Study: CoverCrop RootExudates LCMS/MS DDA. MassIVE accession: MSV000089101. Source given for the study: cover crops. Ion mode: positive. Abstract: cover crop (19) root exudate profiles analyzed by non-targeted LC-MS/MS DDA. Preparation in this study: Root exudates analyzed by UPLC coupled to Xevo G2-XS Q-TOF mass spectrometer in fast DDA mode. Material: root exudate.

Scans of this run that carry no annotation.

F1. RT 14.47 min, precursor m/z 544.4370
142.1237 → 53
259.0866 → 88
326.2987 → 100
334.9221 → 56
420.2188 → 59
462.9283 → 76

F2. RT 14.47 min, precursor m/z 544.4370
124.0889 → 45
135.0383 → 43
279.0862 → 48
287.1240 → 43
375.1997 → 60
422.7795 → 57
476.3195 → 43
498.2962 → 83
527.2993 → 43
535.2391 → 45
544.4431 → 100

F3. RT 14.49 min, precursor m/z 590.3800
139.1089 → 17
200.2010 → 12
208.2165 → 29
219.9818 → 12
231.0418 → 12
361.0292 → 14
363.0602 → 14
376.3542 → 12
408.9320 → 15
419.2662 → 56
517.3026 → 12
590.3843 → 100

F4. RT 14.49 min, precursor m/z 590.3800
139.1527 → 46
241.1998 → 42
251.0923 → 79
283.0633 → 35
308.2400 → 31
357.6832 → 100
419.3269 → 25
426.2022 → 32
439.1922 → 25
467.2422 → 27
509.8823 → 30

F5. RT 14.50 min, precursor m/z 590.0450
74.1015 → 100
117.9601 → 43
206.0925 → 46
257.1341 → 46
386.2273 → 57
405.2771 → 39
410.7593 → 54
493.8339 → 43
528.9092 → 46

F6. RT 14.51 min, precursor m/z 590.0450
303.1744 → 71
415.9958 → 75
432.1729 → 75
500.2861 → 64
509.7725 → 71
516.3631 → 64
546.1793 → 86
550.3624 → 75
567.6894 → 93
578.2313 → 100

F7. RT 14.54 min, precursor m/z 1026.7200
273.1265 → 10
443.1138 → 17
501.3045 → 21
629.0835 → 15
636.7248 → 11
683.4789 → 13
732.5584 → 11
740.7900 → 13
750.8503 → 12
796.5263 → 12
828.1771 → 10
884.0089 → 11
939.9156 → 12
988.7690 → 10
999.6374 → 10
1026.7163 → 100

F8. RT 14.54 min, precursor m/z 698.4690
191.1285 → 50
289.2173 → 57
301.2077 → 53
347.2087 → 57
369.1994 → 80
370.7281 → 100
401.3178 → 57
415.2506 → 45
418.3393 → 50
419.3981 → 53
437.8452 → 75
518.8836 → 50
520.4992 → 50
536.4819 → 45
576.3773 → 48
612.9803 → 78
622.4086 → 55
624.5699 → 45
625.3817 → 50
683.1814 → 57

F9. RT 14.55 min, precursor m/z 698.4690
115.1121 → 11
196.1315 → 15
233.1698 → 9
371.9430 → 10
387.3513 → 9
390.2722 → 9
417.4624 → 11
420.2826 → 9
445.2857 → 26
495.9632 → 9
622.3972 → 10
657.6771 → 13
663.6462 → 16
664.4221 → 13
698.4673 → 100

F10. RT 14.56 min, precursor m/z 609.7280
221.0928 → 62
233.1175 → 100
282.2750 → 53
305.2479 → 56
319.8527 → 68
335.0649 → 74
351.2167 → 76
357.1926 → 56
371.1739 → 56
371.7037 → 53
372.1391 → 68
466.1404 → 53
505.3799 → 65
569.3878 → 71
591.5729 → 59

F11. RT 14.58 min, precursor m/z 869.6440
291.0790 → 5
467.3380 → 6
509.3226 → 5
560.8078 → 6
621.4140 → 3
669.2333 → 8
684.4473 → 4
694.4342 → 3
699.4248 → 4
723.9774 → 4
734.6323 → 5
744.9598 → 4
828.9348 → 3
869.6531 → 100

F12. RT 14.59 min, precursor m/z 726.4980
164.0064 → 25
243.1680 → 8
262.1793 → 7
276.2001 → 21
365.2596 → 8
366.2067 → 15
373.3243 → 12
430.9559 → 8
454.3713 → 7
457.2251 → 7
485.0748 → 8
563.4922 → 16
585.4861 → 23
595.1673 → 9
609.3350 → 22
615.3663 → 7
680.4587 → 10
685.4302 → 8
686.4431 → 22
701.4955 → 20
709.4514 → 8
726.5009 → 100

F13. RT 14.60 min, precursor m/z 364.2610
191.0633 → 64
191.1024 → 96
203.1458 → 86
235.1358 → 64
253.1819 → 68
261.1099 → 86
261.1518 → 89
263.1307 → 71
277.0952 → 71
291.1150 → 86
291.1598 → 64
318.1737 → 100
326.9768 → 71

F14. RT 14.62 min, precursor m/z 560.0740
89.0598 → 100
164.9342 → 82
305.1346 → 82
378.1811 → 95
402.8623 → 91
515.3376 → 82
519.4462 → 91

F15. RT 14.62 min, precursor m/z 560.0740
353.2902 → 100
477.3772 → 78
541.0479 → 87

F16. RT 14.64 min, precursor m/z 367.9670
326.9657 → 100
327.9631 → 14
327.9752 → 10

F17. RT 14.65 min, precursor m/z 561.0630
85.1156 → 55
86.9402 → 48
161.0992 → 100
188.0361 → 43
266.1921 → 43
312.1348 → 57
363.8239 → 45
444.4109 → 52
520.3817 → 62

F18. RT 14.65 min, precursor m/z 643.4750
133.0792 → 71
268.8839 → 75
319.2937 → 100
345.0197 → 86
345.2859 → 64
361.2721 → 64
416.2107 → 86
417.3350 → 64
457.3913 → 64
461.2960 → 79
558.7794 → 100
625.5383 → 64
639.3451 → 82

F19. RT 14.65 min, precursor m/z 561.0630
100.1146 → 58
173.0551 → 79
215.1491 → 84
220.9732 → 55
335.2820 → 60
439.8094 → 53
485.1630 → 55
503.4388 → 74
519.4490 → 100
544.3132 → 92

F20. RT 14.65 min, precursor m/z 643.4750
101.0704 → 49
182.1611 → 62
203.0592 → 65
215.1684 → 62
297.2873 → 65
299.1942 → 51
352.8481 → 100
371.1608 → 57
388.0792 → 51
401.2247 → 57
435.0937 → 54
445.2639 → 54
461.2849 → 68
558.2552 → 68
563.0050 → 73
586.4313 → 51
610.0183 → 49

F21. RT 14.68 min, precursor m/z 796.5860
212.0683 → 5
299.1596 → 4
393.1569 → 4
431.2794 → 4
509.3953 → 4
522.4875 → 5
537.2936 → 6
547.8624 → 16
561.3680 → 3
645.0977 → 3
711.4786 → 14
736.4213 → 4
769.4708 → 8
769.4940 → 4
778.4134 → 3
785.5163 → 5
793.4982 → 3
796.5950 → 100

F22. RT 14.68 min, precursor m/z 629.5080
141.1644 → 69
190.0513 → 73
231.0497 → 77
253.0011 → 77
265.1620 → 96
317.3490 → 85
359.0580 → 88
373.2876 → 96
407.3109 → 100
581.4557 → 69

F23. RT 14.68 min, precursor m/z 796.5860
99.0916 → 42
275.0877 → 33
277.1481 → 32
373.2094 → 27
377.2401 → 74
435.3886 → 45
482.1575 → 45
508.3406 → 29
538.0730 → 30
539.8997 → 38
636.7661 → 100
643.3372 → 58
720.4255 → 32
729.6435 → 79
732.9027 → 27
760.5523 → 29

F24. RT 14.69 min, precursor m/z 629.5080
228.1647 → 100
305.2098 → 76
417.3739 → 40
472.2769 → 27
583.4521 → 28
585.5116 → 27
588.3406 → 27
601.7170 → 54

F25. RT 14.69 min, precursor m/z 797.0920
109.0650 → 6
267.8325 → 5
305.2488 → 8
413.6664 → 4
445.2862 → 5
457.3358 → 5
461.3034 → 9
488.3131 → 7
552.3786 → 4
578.3668 → 7
751.4526 → 6
763.6558 → 5
797.0959 → 100

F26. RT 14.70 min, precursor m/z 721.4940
173.1613 → 6
252.1942 → 4
277.1629 → 4
289.2451 → 7
322.7629 → 6
396.3802 → 4
399.3982 → 9
418.0569 → 4
425.2832 → 4
539.8043 → 4
556.8532 → 6
599.9434 → 4
603.4207 → 6
649.6070 → 6
657.6044 → 4
721.4838 → 100

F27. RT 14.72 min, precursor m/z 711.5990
117.1013 → 100
223.0533 → 55
226.9843 → 73
299.3015 → 64
311.2839 → 55
354.3370 → 58
369.3649 → 73
370.3773 → 61
417.1690 → 58
471.1808 → 55
597.4437 → 55
665.4663 → 55
666.4819 → 64
676.5184 → 70
685.3757 → 58

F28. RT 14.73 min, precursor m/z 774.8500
279.2377 → 13
340.1926 → 13
355.0730 → 16
441.2652 → 23
464.0151 → 13
493.9339 → 14
615.3474 → 15
626.9182 → 20
691.5060 → 13
697.7885 → 14
757.4871 → 15
774.8481 → 100

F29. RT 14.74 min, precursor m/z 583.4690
133.0833 → 15
177.1101 → 15
254.2621 → 16
281.2993 → 42
282.2899 → 17
299.2971 → 56
299.3106 → 61
300.3127 → 47
302.2441 → 15
331.1513 → 16
415.3532 → 15
505.3357 → 15
529.7552 → 18
535.3651 → 23
538.5296 → 19
543.5379 → 100
557.3434 → 36
564.5076 → 22

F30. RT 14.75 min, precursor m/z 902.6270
247.1417 → 5
367.2100 → 2
450.2399 → 3
454.0191 → 4
571.2914 → 3
615.4822 → 3
701.5736 → 5
731.3608 → 2
758.5359 → 2
861.9951 → 2
862.6904 → 2
866.6083 → 3
867.6860 → 4
902.6230 → 100
